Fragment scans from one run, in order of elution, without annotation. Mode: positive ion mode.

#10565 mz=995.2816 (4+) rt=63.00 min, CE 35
1369.7218 284
1265.9913 198
1215.4733 290
1206.3906 396
1202.2600 364
1157.0236 526
1130.3861 243
1119.0332 389
1116.7598 296
1081.0568 433
1069.7750 999
1067.4120 308
975.2133 586
954.8484 240
938.6045 253
937.5864 509
909.0829 266
726.5382 282

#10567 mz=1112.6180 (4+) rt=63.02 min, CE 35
1519.0068 999
1518.2518 167
1409.6647 34
1408.6890 77
1364.8413 47
1364.1273 59
1363.5221 42
1013.0070 224
983.3690 46
950.3702 86
859.7614 64
821.3440 66
705.5786 119
704.7750 176
696.0424 44
648.4564 160
639.6196 43
592.0649 44

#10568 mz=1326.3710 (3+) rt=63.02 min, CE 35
1735.5126 52
1618.5048 64
1617.8859 84
1604.4662 999
1603.5643 54
1476.0568 108
1463.0562 505
1462.2462 191
1406.8539 71
1406.0828 225
1369.9465 73
1356.9479 392
1356.1472 194
1167.3168 49
1118.9047 88
1036.1725 76
771.0057 94
624.0260 55

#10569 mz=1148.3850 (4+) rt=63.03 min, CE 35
1610.1742 162
1525.7784 141
1469.0768 444
1420.3145 217
1419.4351 496
1370.9081 167
1370.0306 767
1335.4781 297
1334.7405 999
1334.1169 593
962.1268 449
961.4426 712
938.2427 131
926.1307 399
876.9727 318
876.3202 375
827.0450 470
770.6445 239

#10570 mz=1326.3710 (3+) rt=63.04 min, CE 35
1690.8726 104
1617.9105 189
1617.0822 999
1603.7729 336
1475.9253 344
1475.1951 310
1462.2302 284
1419.4418 286
1418.7201 166
1405.7867 203
1370.2339 164
1369.5288 633
1356.2168 232
1220.4065 96
1215.0724 114
1139.2711 105
743.2220 79
623.8176 98

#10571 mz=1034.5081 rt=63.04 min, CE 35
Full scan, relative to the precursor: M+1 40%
1016.3849 591
998.3005 999
980.5056 102
944.6284 12
930.5261 44
905.1096 26
887.9569 19
887.2842 67
872.3290 15
869.1879 21
854.6102 42
836.3801 112
834.5295 14
833.3401 15
768.4957 11
743.6659 24
707.4069 14
519.1600 15

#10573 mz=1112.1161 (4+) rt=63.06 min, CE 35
1575.1729 45
1519.5345 23
1518.4697 999
1486.2594 25
1413.2286 34
1408.5884 93
1364.3033 58
1363.6483 101
1295.7251 23
1067.4459 23
1050.5198 36
1012.7072 180
859.4392 74
704.8217 236
669.3602 33
648.4188 118
639.9097 20
592.0645 61

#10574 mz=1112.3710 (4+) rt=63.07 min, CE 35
1575.0042 144
1519.1068 999
1518.3160 759
1413.6119 50
1409.8463 57
1408.7755 120
1364.5081 49
1363.7377 89
1050.5837 50
1012.6165 254
950.4520 62
860.0233 47
859.3688 43
821.3245 50
704.9822 435
696.0887 70
648.4232 214
591.7080 43

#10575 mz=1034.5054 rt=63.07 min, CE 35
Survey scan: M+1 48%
1016.8567 12
1016.1575 536
1013.4226 13
998.2695 999
990.2974 24
980.3148 105
970.1704 14
930.0105 18
912.4669 13
905.1969 13
872.4194 35
869.9745 13
869.1816 32
854.2584 25
851.2217 17
844.3352 12
836.2179 143
743.3477 22

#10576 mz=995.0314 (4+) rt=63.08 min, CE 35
1269.4506 354
1214.8035 421
1129.8594 320
1080.6000 885
1006.4440 231
976.0989 640
958.0930 333
945.5660 217
917.4985 460
913.3378 936
909.3337 455
897.4446 325
859.7021 343
832.4374 999
830.3596 236
812.6079 245
714.5261 520
559.4047 296

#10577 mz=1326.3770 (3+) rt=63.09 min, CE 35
1617.7712 119
1605.4642 283
1604.5773 999
1603.7704 119
1476.9589 93
1463.8778 150
1463.2679 400
1462.5819 468
1406.8137 229
1406.0145 225
1370.1422 100
1357.4803 348
1356.6775 575
1201.9756 87
1167.2266 79
1036.1234 106
771.0883 127
624.0436 103

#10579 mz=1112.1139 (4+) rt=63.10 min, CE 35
1631.4012 31
1574.8358 49
1519.4161 34
1518.5321 999
1409.6335 49
1408.6416 104
1363.9109 107
1093.2428 23
1050.5975 26
1012.6868 242
859.5239 64
705.4700 57
704.8065 260
696.4176 43
695.8168 37
648.3156 94
639.6092 29
591.7678 30

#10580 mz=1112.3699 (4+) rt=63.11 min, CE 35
1574.9467 63
1520.1486 19
1518.6622 999
1409.7205 29
1408.6888 87
1364.0474 123
1295.7429 39
1050.2976 36
1012.7089 177
950.2776 38
859.6647 52
821.3369 36
737.1628 21
704.9991 259
696.0276 60
648.4312 147
639.3584 22
591.6530 54

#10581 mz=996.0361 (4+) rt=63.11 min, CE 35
1109.2764 171
1081.4766 111
1080.7699 168
1075.9598 96
1070.8020 159
1070.1167 999
1068.0763 204
982.3226 146
977.9174 102
977.1506 194
976.2128 154
975.1985 428
938.6870 153
937.8417 481
914.2864 101
905.3160 147
772.3362 93
770.9697 191

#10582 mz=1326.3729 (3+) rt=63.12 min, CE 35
1618.1748 124
1604.9945 999
1604.1937 732
1476.4940 110
1463.9490 194
1463.2010 600
1462.5575 458
1406.9113 187
1406.2106 344
1357.9089 91
1356.9561 870
1356.1804 106
1266.2124 92
1167.3566 116
1119.2457 140
1036.0659 120
771.0469 174
623.9254 101

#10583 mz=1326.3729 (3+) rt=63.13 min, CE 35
1690.5864 94
1617.4415 478
1616.8296 259
1608.3248 88
1603.7362 564
1555.3958 80
1475.8567 393
1475.1803 354
1462.3228 448
1419.0070 270
1405.8041 218
1369.5801 999
1356.2689 232
1238.5942 79
1220.5940 86
1079.9414 88
1036.0868 118
771.1305 98

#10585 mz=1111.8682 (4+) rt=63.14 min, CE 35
1574.8152 49
1526.9872 29
1518.3961 999
1408.5981 93
1363.5607 129
1093.6373 43
1050.1486 58
1012.5623 105
949.4973 24
894.8456 23
859.2056 52
753.6152 50
705.0273 252
702.4823 26
695.8667 88
648.4257 165
639.8446 67
591.7985 36

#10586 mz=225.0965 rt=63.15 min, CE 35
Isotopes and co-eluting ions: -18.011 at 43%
211.0117 41
209.0991 361
207.9979 134
207.0113 999
197.0388 94
192.9955 51
189.1917 154
184.0175 170
183.2162 115
179.1537 94
168.9420 42
167.0025 59
164.9835 86
161.0154 40
151.0385 45
147.0130 52
136.9928 46
104.9585 65

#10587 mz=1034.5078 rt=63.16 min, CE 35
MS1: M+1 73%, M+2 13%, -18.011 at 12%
1017.3729 764
999.3542 999
991.3401 17
980.9561 40
963.5029 16
931.3877 17
906.7493 23
888.5922 16
873.3021 23
870.2804 18
855.3964 14
837.4252 106
836.7976 33
708.3058 20
564.2455 10
549.2006 14
546.3615 14
530.1104 14

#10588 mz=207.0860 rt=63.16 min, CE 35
192.0262 61
191.0395 36
189.0477 999
179.0421 93
176.0638 165
165.0636 93
161.0733 39
151.0992 722
149.0118 37
146.9769 211
145.0126 211
137.0773 42
133.0277 422
128.9794 266
111.0070 57
88.9724 152
82.9959 41
68.9554 39

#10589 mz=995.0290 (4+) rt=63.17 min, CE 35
1238.5848 163
1214.6620 176
1186.4944 175
1080.3075 999
976.2900 202
946.5139 184
913.9894 311
913.3662 580
910.8376 160
908.7448 781
896.8364 196
878.5024 172
833.6783 179
832.4844 535
818.2460 165
600.2272 227
513.4014 191
444.3251 157

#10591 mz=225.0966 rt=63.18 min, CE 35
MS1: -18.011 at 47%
209.0502 396
208.0583 175
206.9907 999
197.1568 65
196.1327 58
189.1350 126
183.9076 242
183.1438 93
181.0957 82
169.0625 36
167.0556 46
165.0122 131
160.9493 25
151.0102 32
149.0422 51
147.0807 55
136.9780 38
104.8696 70

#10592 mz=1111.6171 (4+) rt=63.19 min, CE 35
1518.9327 279
1518.2844 999
1486.4681 97
1413.1589 46
1408.6420 127
1363.7898 103
1234.6514 31
1069.6570 43
1012.4889 231
859.3624 76
736.7786 39
728.3123 45
704.8521 476
687.5601 33
648.3986 93
612.8612 38
591.8057 46
526.3215 35

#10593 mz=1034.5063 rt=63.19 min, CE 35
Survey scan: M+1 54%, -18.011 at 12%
1017.4202 999
999.4155 829
998.8081 124
991.4076 21
990.2628 16
981.5168 51
930.9534 27
906.3345 19
879.6110 14
837.4338 157
836.6102 39
819.3064 31
733.3697 20
726.1487 23
708.7584 19
707.4379 14
690.2368 14
605.3446 14

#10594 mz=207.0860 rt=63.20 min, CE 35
188.9572 999
179.0552 86
177.0398 60
176.0210 156
175.0501 55
171.0457 36
160.9640 51
151.0141 817
148.9784 41
146.8488 288
145.0015 254
137.0208 41
132.9733 488
128.9323 334
110.9326 89
89.0008 170
82.9769 39
68.9615 36

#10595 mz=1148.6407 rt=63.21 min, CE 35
961.5691 999
952.8584 116
937.8704 97
926.1584 627
912.1150 145
905.1383 221
877.3668 134
876.4818 484
863.1206 100
855.5897 70
827.8716 84
827.0077 450
820.1121 108
817.8850 61
771.3561 62
770.4730 258
713.9813 125
622.4700 133

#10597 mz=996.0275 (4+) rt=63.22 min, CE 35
1215.9897 113
1206.4685 217
1201.7742 131
1157.3497 121
1119.8607 153
1119.0510 214
1080.9520 231
1070.1754 962
1067.7057 110
1067.0559 120
977.2805 140
976.2173 161
975.4843 999
914.4832 115
910.2296 128
909.4796 435
904.6136 175
833.2875 138

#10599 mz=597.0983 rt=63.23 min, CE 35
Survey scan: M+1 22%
579.2921 500
578.5378 214
553.0745 793
551.2117 121
538.3417 116
523.5501 86
516.0567 276
511.0212 147
484.4815 292
464.3433 98
435.1188 295
433.1326 999
425.0990 163
413.2814 185
399.2327 96
389.0970 151
385.1449 216
300.9550 140

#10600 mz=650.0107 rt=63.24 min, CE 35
632.2503 999
631.1943 615
622.4071 179
621.1738 350
617.0515 130
600.4708 217
578.3689 236
574.8898 135
568.8620 165
562.0703 136
543.5655 133
503.0118 198
490.3900 163
487.2034 131
409.2637 142
385.1761 155
317.6597 161
271.0933 469

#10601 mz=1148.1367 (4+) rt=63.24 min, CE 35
1609.7083 59
1525.2306 157
1468.8767 248
1419.3612 240
1369.9464 409
1334.3966 999
1252.0078 70
1250.5217 47
961.3973 450
926.6432 84
925.9099 221
916.8765 65
905.3950 52
876.2957 238
826.9352 242
770.5611 128
677.5106 59
622.6812 45

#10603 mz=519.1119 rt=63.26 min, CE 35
501.1488 24
475.2089 34
433.0624 214
271.0746 999

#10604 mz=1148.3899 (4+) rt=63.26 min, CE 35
1609.8262 73
1525.3290 143
1469.4261 111
1468.7621 187
1419.7397 217
1419.0973 201
1370.4130 113
1369.6742 275
1334.3856 999
962.2115 123
961.4680 422
926.0729 260
904.8890 100
876.5367 294
826.8541 82
820.0220 75
770.3964 222
761.6945 61

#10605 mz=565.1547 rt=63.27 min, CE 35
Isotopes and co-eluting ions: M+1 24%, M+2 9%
550.2833 19
547.3600 24
536.3198 22
535.3245 49
528.7691 13
507.5671 35
432.9976 416
403.1476 33
313.1940 10
271.0460 999

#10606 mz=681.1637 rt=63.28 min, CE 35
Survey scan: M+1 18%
663.2312 25
662.2294 14
636.8342 13
594.9899 48
549.1771 531
531.2292 25
505.1418 25
463.0784 47
433.3398 19
394.7795 11
343.2502 14
301.0197 999
286.1697 100
258.1170 20

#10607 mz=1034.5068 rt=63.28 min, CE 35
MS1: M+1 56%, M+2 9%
1018.4459 999
1017.8188 204
1003.0254 16
1000.3027 817
998.6145 28
992.2014 19
982.3821 102
932.2881 70
907.9392 33
874.2955 61
871.6094 33
856.6118 41
838.6066 59
836.5249 20
794.3944 21
723.8578 12
709.5676 18
690.3928 13

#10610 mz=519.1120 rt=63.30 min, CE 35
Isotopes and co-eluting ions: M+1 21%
501.1476 31
475.1554 43
433.1620 226
271.0762 999

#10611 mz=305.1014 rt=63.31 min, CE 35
287.1501 24
202.9429 999

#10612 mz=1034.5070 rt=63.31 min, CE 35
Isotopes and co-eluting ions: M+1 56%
1018.4316 999
1000.3447 510
990.3904 11
982.6666 65
961.5742 24
954.8820 14
950.4980 24
932.5391 15
872.4983 29
838.6328 49
745.3571 17
695.5491 12
308.0833 19

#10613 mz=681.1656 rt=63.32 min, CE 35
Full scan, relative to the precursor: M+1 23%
663.2549 32
595.0816 43
549.0480 443
531.1035 13
505.2526 27
463.1802 43
433.2109 46
343.2186 13
301.1816 999
285.9713 94
258.1094 22

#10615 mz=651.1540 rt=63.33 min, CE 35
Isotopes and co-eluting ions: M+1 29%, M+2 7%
633.2242 17
565.0419 54
519.1085 606
501.1191 15
475.2261 36
433.1633 45
403.0771 20
271.0936 999

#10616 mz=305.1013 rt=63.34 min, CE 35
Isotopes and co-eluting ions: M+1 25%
286.9844 14
202.9781 999

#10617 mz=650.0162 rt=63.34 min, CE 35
632.3817 523
631.2756 999
617.8978 160
617.0683 180
613.0297 619
605.2191 195
603.4171 201
597.3864 250
583.8367 251
567.2643 177
540.6289 214
521.2625 219
508.4844 216
475.3455 420
427.1318 202
419.2982 167
384.3125 293
270.9329 601

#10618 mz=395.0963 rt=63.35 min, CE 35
385.8729 19
377.3177 602
367.2584 15
351.3001 26
337.2972 52
336.1980 41
335.1924 41
333.3133 19
306.8941 17
293.2086 15
291.0004 108
264.2013 16
231.0013 67
205.1790 20
165.1250 58
146.9728 999
126.9041 37
119.0344 54

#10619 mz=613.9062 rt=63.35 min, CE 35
596.2850 227
595.3141 999
581.2881 367
570.5671 190
569.3080 146
555.4187 261
553.3525 165
540.5957 160
539.2407 249
524.4703 340
484.7275 245
483.0367 276
455.2176 188
413.2994 232
409.0273 234
401.1392 155
389.0649 170
381.3863 242

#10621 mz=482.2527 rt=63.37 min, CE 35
473.0616 161
467.5143 36
465.1080 33
464.2577 385
463.4775 70
455.4490 74
450.3690 59
437.9589 33
422.2545 53
402.1284 46
401.3304 999
392.3481 51
381.3900 43
342.4070 57
262.1530 265
241.0050 50
163.1760 42
151.1359 43

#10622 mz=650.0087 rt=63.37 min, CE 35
634.5087 142
632.2704 710
631.1275 999
616.2391 192
604.9979 248
589.4017 189
588.0339 327
559.4037 176
546.3975 209
531.4323 184
525.2783 162
487.2307 169
443.2383 180
433.1301 346
387.3760 192
313.2763 146
301.2318 190
271.1058 971

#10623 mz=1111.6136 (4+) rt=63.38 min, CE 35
1518.1768 999
1408.4630 232
1364.0321 261
1363.4004 160
1066.9326 105
1027.4202 228
1012.4674 348
998.7832 90
970.0057 157
931.0901 105
887.8124 106
695.8345 326
672.5967 107
648.2615 437
644.4968 111
625.0038 162
593.2123 110
591.0925 193

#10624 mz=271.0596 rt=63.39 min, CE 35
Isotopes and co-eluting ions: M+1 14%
255.0448 261
254.1022 889
253.1468 374
244.0805 368
236.1284 156
230.0986 373
229.1258 285
226.0943 306
225.1727 185
204.1057 159
203.0876 185
153.9919 387
153.0030 999
146.1911 113
144.8208 153

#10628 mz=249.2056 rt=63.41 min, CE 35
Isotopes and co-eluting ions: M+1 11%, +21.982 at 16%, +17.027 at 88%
232.0765 26
231.0444 235
221.0166 37
219.1238 16
213.0643 35
207.1777 23
205.0609 22
203.1658 41
193.1698 20
190.9442 18
189.2027 29
175.0547 95
172.9681 999
171.0051 17
133.0335 16
116.9427 138
115.0062 281
100.9748 65

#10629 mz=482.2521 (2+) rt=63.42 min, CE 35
801.3748 760
541.2004 67
473.4610 123
467.0981 39
465.0427 104
464.1872 249
455.3617 72
446.1452 90
433.4643 42
424.3598 80
422.1393 35
413.4390 44
402.2014 56
401.1968 999
395.1631 69
393.0950 30
344.6648 36
262.1906 120

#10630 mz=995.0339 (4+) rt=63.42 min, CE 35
1357.3666 176
1216.6394 707
1173.7917 163
1158.4042 220
1157.7638 633
1117.8295 151
1081.8510 266
1070.9865 257
1070.1445 448
1054.1998 168
1038.5004 159
985.9175 185
976.3811 217
975.4954 999
938.4248 935
833.6980 209
772.2626 234
575.5859 162

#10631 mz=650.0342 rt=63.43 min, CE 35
632.5853 197
631.2003 796
630.1811 282
615.3998 226
613.3640 261
599.3033 408
597.3909 207
595.6301 159
587.7394 163
525.9150 407
520.5871 350
482.1387 157
477.3041 204
452.9462 171
446.7123 163
421.3429 155
415.4041 244
271.1312 999

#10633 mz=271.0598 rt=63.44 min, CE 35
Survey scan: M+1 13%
253.1051 470
252.2834 125
243.0773 175
229.9597 93
229.0609 276
227.1610 37
226.1655 55
225.0406 185
210.9651 43
203.1146 140
200.8825 28
187.0674 52
163.0946 84
152.9504 999
144.9873 144
120.9855 40
119.0075 90
90.8813 32

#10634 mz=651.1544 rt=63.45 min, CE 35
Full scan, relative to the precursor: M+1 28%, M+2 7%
633.9913 49
608.1588 18
566.2143 94
565.5048 39
520.2145 864
519.2099 350
502.1572 12
483.9907 12
476.2221 41
474.8665 13
434.1341 65
433.0104 23
404.2515 25
403.2059 20
314.0880 12
313.2136 16
272.0379 836
271.0403 999

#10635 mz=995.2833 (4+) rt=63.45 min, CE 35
1239.6864 597
1215.0901 928
1186.1174 636
1130.5977 437
1118.9059 299
1080.7723 649
1069.5488 616
1066.9236 247
975.1724 264
937.6116 400
918.7103 381
913.5414 682
909.5798 353
908.9420 999
860.0304 452
803.2094 579
774.4497 348
615.0259 295

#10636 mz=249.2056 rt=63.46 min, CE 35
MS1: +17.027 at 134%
240.0798 20
232.1445 26
231.0886 307
220.9458 24
206.9899 21
203.0616 56
193.0649 41
191.1557 31
188.9974 24
174.8725 114
173.0044 999
159.1124 16
150.1293 12
135.1320 15
133.0995 14
116.9880 163
114.8968 336
100.9431 86

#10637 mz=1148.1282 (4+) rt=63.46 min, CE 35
1525.3564 105
1468.8756 477
1419.3152 692
1369.9281 732
1334.0709 999
1301.3209 113
985.5211 147
961.3673 359
952.0856 98
925.8838 182
917.3740 98
911.9810 171
904.9280 126
876.4681 709
826.9261 374
818.3048 131
770.3297 328
617.9576 115

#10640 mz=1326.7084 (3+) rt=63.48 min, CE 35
1618.4894 128
1617.5634 507
1604.3904 999
1603.7753 731
1512.0509 127
1476.2882 177
1475.5988 124
1462.8235 670
1462.1656 619
1406.0538 584
1370.7432 139
1369.8312 237
1356.4086 964
1202.3282 122
1118.9131 193
1036.1044 178
771.0421 281
624.1211 133

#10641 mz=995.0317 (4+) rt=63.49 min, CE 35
1239.7720 247
1215.7546 218
1201.5455 432
1156.7983 347
1130.5520 250
1129.7828 239
1117.0161 199
1080.5947 380
1069.7686 999
1067.8582 225
1067.1460 192
1035.9707 258
977.8284 221
975.3226 281
913.7750 461
904.5122 243
859.1566 201
791.2546 178

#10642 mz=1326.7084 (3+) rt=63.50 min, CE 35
1690.8320 102
1617.9098 344
1617.1738 584
1604.4641 361
1603.7806 972
1476.5176 236
1475.5483 527
1462.3881 999
1419.3922 159
1405.6130 305
1370.4045 129
1369.7000 435
1356.3820 739
1201.5677 151
1118.6262 113
1036.0447 177
771.0602 199
623.8856 120

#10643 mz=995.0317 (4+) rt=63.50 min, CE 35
1356.2275 183
1214.9984 530
1186.9147 286
1182.5387 211
1173.0441 239
1158.0791 199
1139.9338 186
1129.5273 751
1080.4491 999
1079.8446 219
1069.5704 675
975.1531 209
913.3486 546
909.6305 178
908.8438 310
900.0991 270
859.6162 352
774.3300 287

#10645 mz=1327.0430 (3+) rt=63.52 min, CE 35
1735.1149 73
1618.0844 220
1617.1460 220
1604.1901 999
1475.9044 224
1462.8046 517
1462.1199 280
1419.1379 67
1406.0184 391
1369.8112 303
1356.8367 308
1356.1329 340
1266.3215 83
1202.1876 71
1201.5647 92
1036.1189 150
771.0410 176
624.0754 77

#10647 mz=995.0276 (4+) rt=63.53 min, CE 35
1215.9071 183
1201.5248 288
1157.0024 388
1130.9441 150
1130.0681 390
1129.3538 124
1118.7113 231
1116.5005 133
1080.8110 757
1070.8965 152
1069.6687 999
977.2928 243
975.2054 634
913.6189 363
909.6442 157
908.6501 307
859.7997 140
432.8656 126

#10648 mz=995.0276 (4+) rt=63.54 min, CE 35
1214.8486 175
1186.9026 233
1167.4333 308
1157.1591 422
1130.1188 250
1081.6675 216
1080.9131 248
1070.6578 172
1069.7795 999
1036.4365 169
1007.4003 261
975.7645 506
938.0312 234
913.7905 257
909.2607 289
904.5811 213
860.3225 220
775.4795 189

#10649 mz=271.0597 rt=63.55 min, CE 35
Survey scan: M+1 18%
254.2253 450
253.2068 421
244.1796 223
243.1086 191
230.1382 163
229.0938 243
226.0578 171
225.0876 140
154.1063 245
152.9271 999
145.0684 165

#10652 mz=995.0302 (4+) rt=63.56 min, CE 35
1215.0867 142
1206.1813 208
1157.4432 281
1130.7034 135
1082.1267 103
1080.5941 333
1069.8202 999
1067.6278 297
1037.2629 145
977.2614 250
975.3889 997
937.6636 109
927.7471 135
914.1263 441
909.9939 187
909.0762 279
905.5125 164
833.4346 169

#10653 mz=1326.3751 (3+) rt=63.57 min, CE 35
1735.0248 75
1617.9338 260
1617.1709 564
1604.0453 999
1511.8929 70
1476.0153 305
1475.2991 192
1462.3489 864
1419.0990 230
1405.8940 332
1370.5145 69
1369.5917 418
1356.3040 492
1266.2727 85
1214.8335 80
1201.8224 96
1118.6880 92
771.1996 136

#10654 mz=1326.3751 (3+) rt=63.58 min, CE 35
1618.2150 240
1617.3170 93
1604.9410 503
1604.0973 999
1476.5192 155
1462.9745 688
1462.2412 404
1406.3888 347
1405.6984 139
1369.9209 141
1356.9070 617
1356.1855 357
1266.2495 102
1201.8794 136
1167.1836 111
1118.8707 130
1036.0769 136
771.0157 206

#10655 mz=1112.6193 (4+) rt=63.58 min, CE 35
1575.0895 62
1520.3762 30
1519.5817 264
1518.8593 999
1518.1626 194
1409.7941 31
1408.7362 90
1364.7263 60
1363.9327 110
1051.0813 29
1012.8759 241
950.4673 46
860.0454 33
859.3799 51
705.9697 43
705.0111 380
648.5334 201
591.7836 34

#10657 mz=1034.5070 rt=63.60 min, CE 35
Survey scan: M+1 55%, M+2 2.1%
1016.3101 999
998.2312 554
887.3813 31
854.3737 12
836.4978 60
818.1349 13

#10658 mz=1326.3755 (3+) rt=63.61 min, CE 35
1735.4266 78
1617.9178 161
1604.3495 999
1476.3051 115
1475.6118 69
1462.8990 625
1462.1469 198
1406.6731 92
1405.9362 275
1369.8762 98
1356.8904 414
1356.2234 268
1266.3752 59
1201.9314 120
1118.9213 81
1036.2809 124
771.1067 159
623.9110 84

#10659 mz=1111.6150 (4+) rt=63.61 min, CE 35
1575.5956 36
1519.6008 373
1518.6947 999
1409.8458 52
1408.7479 74
1364.4675 121
1363.8197 63
1013.5864 37
1012.8728 165
950.4619 35
859.8553 87
821.3193 31
706.0849 25
705.0929 371
697.1359 42
696.1022 37
648.5608 154
639.3966 32

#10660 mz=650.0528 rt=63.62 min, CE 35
634.3027 271
632.2504 532
631.2185 999
622.8852 128
621.3075 128
617.5305 136
557.6114 163
521.0557 136
519.1619 144
503.3766 172
478.1738 147
473.3768 153
353.3271 262
328.1435 150
317.8877 184
272.0200 256
271.1699 633
213.1810 171

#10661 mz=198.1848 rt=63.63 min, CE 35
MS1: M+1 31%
180.0220 445
163.1751 205
128.1498 281
125.0738 184
121.0043 670
113.9653 369
110.9359 411
106.9105 673
99.9385 380
96.9649 907
95.0003 562
93.0191 422
85.8929 166
82.9147 999
80.9865 512
78.9269 243
71.9343 176
66.9336 175

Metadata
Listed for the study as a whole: Petroselinum crispum, blank sample
Mass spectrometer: LTQ-FT (Thermo Fisher Scientific)
Sample: treatment: greenhouse grown; tissue: shoot; cultivar: Paramount; organism: Petroselinum crispum
Project: LC-MS analysis of parsley
